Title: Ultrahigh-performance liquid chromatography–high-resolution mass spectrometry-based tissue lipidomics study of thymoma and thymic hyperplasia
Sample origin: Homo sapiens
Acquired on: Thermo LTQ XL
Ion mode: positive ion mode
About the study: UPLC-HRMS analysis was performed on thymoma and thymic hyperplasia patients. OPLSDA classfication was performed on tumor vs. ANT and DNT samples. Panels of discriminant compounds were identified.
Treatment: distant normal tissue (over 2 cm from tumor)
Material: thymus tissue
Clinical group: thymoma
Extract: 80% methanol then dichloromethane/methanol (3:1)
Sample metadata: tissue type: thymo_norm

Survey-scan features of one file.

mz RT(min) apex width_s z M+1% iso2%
759.270 7.17 6.5e3 10 2 121 -
759.756 7.17 6.4e3 13 - - -
758.102 7.17 5.8e3 11 - - -
196.804 7.18 1.6e4 7 - - -
758.337 7.18 1.5e4 6 3 219 -
189.770 7.18 1.4e4 10 - - -
758.812 7.18 1.3e4 13 2 46 -
759.471 7.18 1.2e4 12 - - -
758.234 7.18 1.1e4 9 1 78 -
758.287 7.18 1.0e4 11 2 103 -
1172.326 7.18 9.4e3 8 2 123 -
1008.514 7.18 9.0e3 8 1 46 -
760.999 7.18 8.6e3 14 - - -
758.973 7.18 7.9e3 10 3 69 -
759.813 7.18 7.6e3 7 - - -
757.571 7.18 7.5e3 9 - - -
759.801 7.18 6.5e3 11 - - -
168.461 7.18 6.5e3 7 - - -
1158.331 7.18 6.0e3 7 2 101 -
759.160 7.18 5.5e3 4 - - -
780.549 7.20 6.3e4 25 1 44 -
564.533 7.20 2.8e4 14 1 31 -
189.645 7.20 2.8e4 14 2 18 -
198.685 7.20 1.4e4 7 - - -
283.741 7.20 1.4e4 22 - - -
758.892 7.20 1.3e4 10 2 64 -
189.895 7.20 1.3e4 14 - - -
794.048 7.20 1.2e4 7 - - -
758.255 7.20 1.1e4 9 2 85 -
759.442 7.20 1.0e4 15 3 78 -
758.298 7.20 9.5e3 7 2 94 -
758.910 7.20 9.2e3 12 2 82 -
942.521 7.20 9.2e3 15 - - -
794.735 7.20 8.4e3 14 - - -
759.189 7.20 7.6e3 9 2 123 -
914.525 7.20 7.5e3 16 - - -
429.299 7.20 7.1e3 21 - - -
758.136 7.20 6.9e3 7 - - -
758.180 7.20 6.7e3 10 - - -
759.914 7.20 6.1e3 6 - - -
168.573 7.20 5.8e3 9 - - -
758.986 7.20 5.5e3 7 3 105 -
836.540 7.21 5.7e4 18 1 56 13
758.653 7.21 3.2e4 5 1 38 17
759.485 7.21 1.6e4 13 1 41 -
769.555 7.21 1.2e4 10 2 90 -
759.463 7.21 1.1e4 10 - - -
759.711 7.21 8.5e3 15 - - -
758.920 7.21 7.2e3 9 3 83 -
761.002 7.21 7.0e3 12 - - -
1185.839 7.21 6.7e3 8 2 107 -
758.954 7.21 6.5e3 9 - - -
717.589 7.21 6.5e3 15 - - -
758.931 7.21 6.1e3 12 - - -
758.109 7.21 5.8e3 6 - - -
758.940 7.21 5.4e3 13 - - -
758.440 7.23 2.0e4 13 1 51 -
758.424 7.23 1.9e4 14 1 52 -
758.321 7.23 8.6e3 6 2 84 -
861.615 7.23 7.8e3 12 1 44 -
758.211 7.23 6.3e3 13 - - -
758.945 7.23 6.1e3 12 - - -
758.197 7.23 6.1e3 8 - - -
965.916 7.23 5.9e3 25 - - -
758.686 7.24 1.8e4 6 1 54 -
198.687 7.24 1.2e4 14 - - -
758.306 7.24 9.7e3 10 - - -
759.729 7.24 7.1e3 12 1 59 -
758.290 7.24 6.8e3 7 - - -
758.961 7.24 6.1e3 5 1 72 -
784.424 7.24 6.0e3 15 - - -
758.385 7.26 1.3e4 13 1 65 -
758.708 7.28 1.6e4 13 - - -
761.595 7.28 1.2e4 6 - - -
192.855 7.28 7.2e3 10 - - -
806.564 7.29 2.1e4 16 1 42 -
196.801 7.29 1.8e4 9 - - -
690.505 7.29 1.7e4 10 1 43 -
785.631 7.29 1.6e4 10 - - -
900.549 7.29 1.4e4 10 1 42 -
522.595 7.29 1.2e4 10 - - -
196.148 7.29 1.2e4 15 - - -
766.552 7.29 1.0e4 6 - - -
196.399 7.29 5.8e3 14 - - -
198.691 7.29 5.7e3 15 - - -
785.617 7.31 2.6e4 11 1 22 -
785.659 7.31 1.0e4 10 - - -
740.556 7.31 6.0e3 8 - - -
783.067 7.31 5.9e3 10 - - -
745.629 7.32 1.4e4 11 1 49 -
784.690 7.32 1.2e4 9 1 45 -
784.652 7.35 2.2e4 13 1 56 -
784.504 7.35 1.3e4 14 1 45 25
784.699 7.35 9.7e3 11 1 57 -
134.986 7.35 5.8e3 20 - - -
784.549 7.37 3.7e4 9 1 52 -
784.631 7.37 3.3e4 10 - - -
740.498 7.37 6.2e3 9 - - -
118.086 7.39 7.9e4 25 - - -
792.586 7.40 4.4e4 11 1 43 11
819.605 7.40 2.3e4 12 1 25 -
540.533 7.42 6.7e4 13 1 25 5
196.799 7.44 9.8e3 8 - - -
818.602 7.45 4.4e4 13 - - -
854.571 7.45 9.5e3 17 1 49 -
810.628 7.47 5.7e3 6 - - -
798.597 7.52 2.5e4 12 1 51 13
887.561 7.52 7.5e3 16 1 53 -
118.086 7.54 8.2e4 6 - - -
100.512 7.55 5.4e4 12 - - -
100.623 7.55 2.5e4 10 - - -
132.101 7.57 8.0e4 44 1 4 -
524.502 7.57 7.6e4 9 1 22 4
384.346 7.57 2.6e4 33 1 25 -
860.613 7.57 2.0e4 11 1 48 14
302.305 7.57 1.0e4 38 - - -
957.524 7.57 8.6e3 12 1 45 19
429.404 7.59 6.6e4 31 - - -
494.564 7.59 4.3e4 10 1 27 6
932.618 7.59 2.7e4 12 1 41 12
569.559 7.59 2.1e4 10 - - -
909.542 7.59 9.2e3 11 1 50 -
930.602 7.59 7.3e3 10 - - -
810.634 7.59 6.5e3 11 1 51 -
572.486 7.61 9.5e3 30 - - -
196.805 7.61 9.1e3 6 - - -
824.612 7.61 5.8e3 13 1 44 -
792.551 7.66 8.1e4 20 1 36 9
430.407 7.66 1.2e4 34 - - -
785.556 7.69 8.1e3 15 - - -
784.669 7.69 5.5e3 14 1 56 -
718.591 7.71 4.2e4 12 1 18 -
784.537 7.71 8.4e3 14 - - -
762.526 7.73 2.6e4 15 1 39 -
638.606 7.73 2.4e4 13 1 34 8
818.566 7.73 8.7e3 10 - - -
785.625 7.73 8.1e3 12 - - -
784.660 7.73 7.3e3 11 1 42 -
738.502 7.73 6.0e3 13 1 58 -
437.343 7.74 8.9e3 34 - - -
778.535 7.76 6.0e3 10 1 50 -
194.060 7.78 5.7e3 37 - - -
710.570 7.79 3.0e4 10 1 43 10
682.538 7.79 2.3e4 9 1 35 8
358.367 7.79 2.0e4 65 - - -
812.541 7.83 8.6e4 14 1 35 9
692.556 7.83 1.5e4 15 1 43 -
822.596 7.83 1.0e4 17 - - -
838.556 7.86 3.8e4 18 1 49 11
100.111 7.86 1.6e4 34 - - -
774.598 7.88 3.4e4 14 - - -
880.587 7.88 3.3e4 16 1 56 -
768.572 7.88 9.1e3 6 1 65 -
569.546 7.88 8.0e3 5 - - -
184.180 7.88 6.7e3 23 - - -
823.600 7.88 6.0e3 19 - - -
568.626 7.93 1.2e4 8 - - -
740.542 7.93 1.1e4 12 1 50 -
610.251 7.93 1.0e4 12 1 54 -
569.607 7.93 6.8e3 17 - - -
882.593 7.93 5.9e3 18 - - -
568.581 7.94 7.9e4 9 1 39 9
568.608 7.94 2.4e4 12 1 40 -
568.529 7.94 2.1e4 13 1 45 -
568.520 7.94 1.9e4 9 1 39 -
775.601 7.94 1.6e4 15 - - -
196.799 7.94 1.5e4 3 - - -
283.741 7.94 1.4e4 23 - - -
611.143 7.94 1.3e4 13 1 60 -
613.199 7.94 1.1e4 10 - - -
601.497 7.94 1.0e4 4 - - -
198.681 7.94 9.9e3 5 - - -
615.190 7.94 9.2e3 10 - - -
794.717 7.94 8.1e3 10 - - -
384.934 7.94 7.7e3 23 - - -
750.540 7.96 2.9e4 15 1 45 -
611.219 7.96 1.2e4 12 1 52 -
142.143 7.96 1.1e4 15 - - -
198.685 7.96 9.9e3 11 - - -
152.548 7.96 9.7e3 14 - - -
794.730 7.96 6.8e3 28 - - -
429.305 7.96 5.8e3 20 - - -
616.170 7.98 8.1e3 15 - - -
198.682 7.98 6.8e3 12 - - -
611.123 7.98 6.4e3 9 - - -
610.160 7.99 5.1e4 11 1 62 49
610.147 7.99 1.9e4 7 - - -
196.794 7.99 1.5e4 7 - - -
610.125 7.99 9.2e3 5 - - -
610.291 7.99 7.1e3 8 - - -
152.798 7.99 6.8e3 12 - - -
611.130 7.99 6.2e3 13 - - -
610.209 8.01 4.7e4 12 1 52 41
568.541 8.01 4.6e4 12 1 60 -
568.487 8.01 1.0e4 9 - - -
569.539 8.01 9.3e3 10 - - -
610.115 8.01 8.5e3 14 - - -
611.235 8.01 8.4e3 11 - - -
776.555 8.01 6.5e3 14 - - -
777.559 8.01 5.4e3 6 - - -
886.628 8.02 2.5e4 13 1 52 13
568.521 8.02 1.7e4 8 - - -
610.238 8.02 1.3e4 13 - - -
800.612 8.02 9.3e3 12 1 54 -
273.493 8.02 9.2e3 7 - - -
719.575 8.02 8.5e3 25 - - -
568.470 8.02 6.1e3 7 - - -
568.600 8.04 2.1e4 14 1 34 -
196.797 8.04 1.4e4 16 - - -
616.180 8.04 7.3e3 12 - - -
568.666 8.04 6.2e3 14 - - -
136.061 8.04 5.6e3 48 - - -
198.688 8.06 6.6e3 15 - - -
540.533 8.07 6.2e3 31 - - -
660.637 8.09 1.6e4 56 - - -
502.291 8.10 2.3e4 13 1 25 -
782.567 8.12 6.7e4 14 1 43 -
770.594 8.12 3.7e4 14 1 18 -
584.523 8.12 7.7e3 14 - - -
175.163 8.14 6.1e3 6 - - -
522.595 8.15 1.1e4 30 - - -
552.534 8.15 7.8e3 13 - - -
766.536 8.17 7.5e4 12 1 37 7
150.112 8.17 6.0e3 13 - - -
660.553 8.19 9.1e3 14 - - -
196.797 8.19 8.5e3 6 - - -
794.629 8.19 5.8e3 10 - - -
125.107 8.21 1.8e4 46 - - -
157.133 8.21 6.1e3 8 - - -
274.274 8.22 2.5e4 62 - - -
324.216 8.22 1.8e4 23 - - -
130.086 8.22 1.6e4 91 - - -
522.522 8.22 6.9e3 12 1 40 -
132.101 8.24 8.2e4 33 - - -
117.138 8.24 2.6e4 83 - - -
718.571 8.24 1.7e4 27 - - -
516.424 8.24 9.1e3 18 - - -
614.183 8.24 7.1e3 6 - - -
460.267 8.24 7.1e3 34 - - -
145.169 8.26 7.2e4 72 - - -
436.341 8.26 4.5e4 21 - - -
792.551 8.26 4.5e4 12 1 33 -
330.336 8.26 1.9e4 29 - - -
103.130 8.26 1.7e4 41 - - -
100.111 8.26 1.5e4 24 - - -
790.547 8.26 1.3e4 26 - - -
139.122 8.26 1.3e4 23 - - -
143.154 8.26 7.8e3 9 - - -
661.641 8.26 6.4e3 59 - - -
115.122 8.27 3.9e4 81 - - -
116.143 8.27 3.5e4 46 - - -
111.091 8.29 3.6e4 82 - - -
130.158 8.29 2.0e4 77 - - -
798.597 8.29 1.8e4 20 - - -
724.525 8.29 1.6e4 21 1 44 -
530.345 8.29 1.4e4 22 - - -
594.562 8.29 6.2e3 12 1 57 -
820.618 8.31 3.1e4 24 - - -
594.564 8.31 6.5e3 7 1 55 -
604.579 8.34 1.0e4 13 1 53 -
799.601 8.34 9.8e3 20 - - -
860.612 8.34 8.2e3 20 - - -
132.101 8.36 7.7e4 9 - - -
821.621 8.36 1.5e4 26 1 33 -
708.477 8.39 1.8e4 16 1 60 -
268.299 8.39 1.8e4 15 1 16 -
680.448 8.39 9.9e3 11 1 59 -
686.437 8.39 6.5e3 13 - - -
238.094 8.41 1.0e4 48 - - -
770.557 8.41 9.2e3 15 1 27 -
773.535 8.41 7.7e3 12 - - -
311.330 8.41 7.4e3 13 - - -
764.571 8.43 4.1e4 16 1 39 13
196.800 8.43 1.2e4 9 - - -
709.548 8.43 9.1e3 18 - - -
177.130 8.43 5.5e3 17 - - -
754.535 8.44 4.7e4 12 1 43 10
196.797 8.44 1.2e4 17 - - -
607.369 8.44 9.5e3 12 1 57 -
780.550 8.44 7.4e3 8 - - -
712.522 8.44 5.6e3 14 - - -
152.331 8.46 2.7e4 8 - - -
152.443 8.46 2.3e4 7 - - -
685.433 8.46 1.5e4 13 - - -
807.613 8.46 1.3e4 18 1 60 -
681.503 8.46 9.3e3 11 - - -
777.567 8.46 8.0e3 12 - - -
721.503 8.46 7.2e3 16 - - -
722.522 8.46 6.6e3 14 1 40 -
775.551 8.46 6.4e3 16 - - -
701.409 8.46 5.5e3 10 - - -
708.539 8.48 2.6e4 15 1 47 -
731.488 8.48 1.1e4 16 - - -
551.298 8.48 9.1e3 14 1 50 -
196.793 8.48 8.3e3 4 - - -
708.576 8.48 7.8e3 9 1 46 -
708.443 8.48 7.2e3 11 1 54 -
174.160 8.49 8.2e4 81 - - -
732.552 8.49 6.2e4 12 1 29 -
582.507 8.49 4.8e4 13 1 33 6
711.518 8.49 4.1e4 15 - - -
906.603 8.49 3.5e4 12 1 51 -
551.297 8.49 7.5e3 8 - - -
708.587 8.49 6.1e3 11 1 59 -
709.483 8.51 9.1e3 10 - - -
607.377 8.51 7.9e3 12 1 61 36
708.547 8.53 1.5e4 12 - - -
478.291 8.53 1.2e4 15 - - -
680.517 8.53 6.5e3 14 - - -
732.492 8.53 6.1e3 14 1 33 -
658.539 8.54 3.7e4 13 1 45 -
610.539 8.54 3.5e4 15 1 30 7
686.570 8.58 2.2e4 13 1 48 13
104.106 8.58 1.5e4 39 - - -
221.060 8.58 7.8e3 34 - - -
551.307 8.58 6.3e3 16 - - -
436.341 8.61 3.5e4 13 - - -
116.106 8.61 1.2e4 44 - - -
712.585 8.61 1.1e4 11 1 54 -
719.603 8.61 9.7e3 13 - - -
196.797 8.61 9.2e3 6 - - -
607.363 8.61 8.5e3 13 - - -
544.455 8.61 6.5e3 13 - - -
250.956 8.63 3.5e4 40 - - -
684.554 8.63 1.5e4 10 1 40 -
103.122 8.63 1.2e4 13 - - -
141.113 8.63 9.3e3 11 - - -
429.404 8.64 4.2e4 12 - - -
638.584 8.64 1.3e4 9 1 33 -
664.600 8.64 1.1e4 10 1 59 -
862.628 8.66 1.7e4 26 1 55 17
516.423 8.66 6.7e3 9 - - -
726.542 8.70 3.4e4 9 1 42 8
838.556 8.70 2.0e4 20 1 52 -
752.556 8.71 8.7e4 12 1 37 -
1076.026 8.71 1.3e4 8 1 93 34
520.507 8.73 6.2e4 10 1 26 -
734.469 8.73 2.2e4 10 - - -
560.499 8.73 9.2e3 11 1 56 -
1121.086 8.73 5.6e3 5 1 86 -
700.525 8.74 7.8e3 12 1 45 -
778.570 8.76 1.1e4 14 1 51 -
538.501 8.76 1.0e4 10 - - -
538.540 8.76 7.4e3 9 - - -
734.335 8.76 7.4e3 14 - - -
770.048 8.76 5.8e3 12 - - -
760.609 8.78 3.3e4 4 - - -
736.598 8.78 2.2e4 17 - - -
735.480 8.78 1.3e4 15 1 68 -
538.532 8.78 1.1e4 13 - - -
735.388 8.78 9.6e3 8 3 93 -
822.539 8.78 9.2e3 12 1 43 -
734.868 8.78 8.6e3 7 - - -
735.397 8.78 8.3e3 10 3 83 -
734.303 8.78 8.1e3 9 2 142 -
429.289 8.78 6.9e3 5 - - -
734.176 8.78 6.4e3 6 - - -
735.135 8.78 6.3e3 4 - - -
814.556 8.79 7.7e4 23 1 52 -
756.549 8.79 5.4e4 14 - - -
734.655 8.79 3.5e4 12 1 33 -
734.491 8.79 3.1e4 15 1 51 28
196.800 8.79 2.0e4 11 - - -
273.493 8.79 1.3e4 8 - - -
734.846 8.79 1.2e4 11 2 48 -
734.815 8.79 1.2e4 10 2 48 -
734.285 8.79 1.1e4 12 - - -
734.326 8.79 1.0e4 10 1 69 -
772.521 8.79 9.8e3 7 1 45 -
734.994 8.79 7.4e3 8 3 93 -
735.327 8.79 6.8e3 11 3 173 -
735.222 8.79 6.2e3 6 2 144 -
734.527 8.81 7.5e4 14 1 46 11
734.619 8.81 6.5e4 16 1 33 25
734.640 8.81 5.5e4 12 1 32 -
183.645 8.81 2.8e4 19 2 14 -
850.534 8.81 2.8e4 13 1 41 13
734.406 8.81 1.7e4 9 3 94 -
735.653 8.81 1.3e4 15 - - -
183.895 8.81 1.3e4 19 - - -
734.372 8.81 1.2e4 10 3 159 -
734.357 8.81 1.1e4 14 3 184 -
735.407 8.81 1.0e4 11 3 69 -
733.568 8.81 7.7e3 9 2 52 -
735.193 8.81 6.8e3 8 2 106 -
984.514 8.81 6.7e3 14 - - -
735.118 8.81 6.5e3 8 3 152 -
735.360 8.81 6.5e3 13 3 111 -
1136.326 8.81 6.3e3 7 1 102 -
736.872 8.81 6.2e3 4 - - -
734.153 8.81 6.0e3 12 - - -
163.128 8.81 5.9e3 9 - - -
735.775 8.81 5.6e3 8 - - -
745.562 8.81 5.5e3 7 2 143 -
183.770 8.82 1.2e4 10 - - -
734.875 8.82 1.0e4 13 2 64 -
734.277 8.82 9.8e3 12 2 132 -
198.695 8.82 6.6e3 8 - - -
734.255 8.82 6.2e3 6 - - -
734.191 8.82 5.7e3 10 - - -
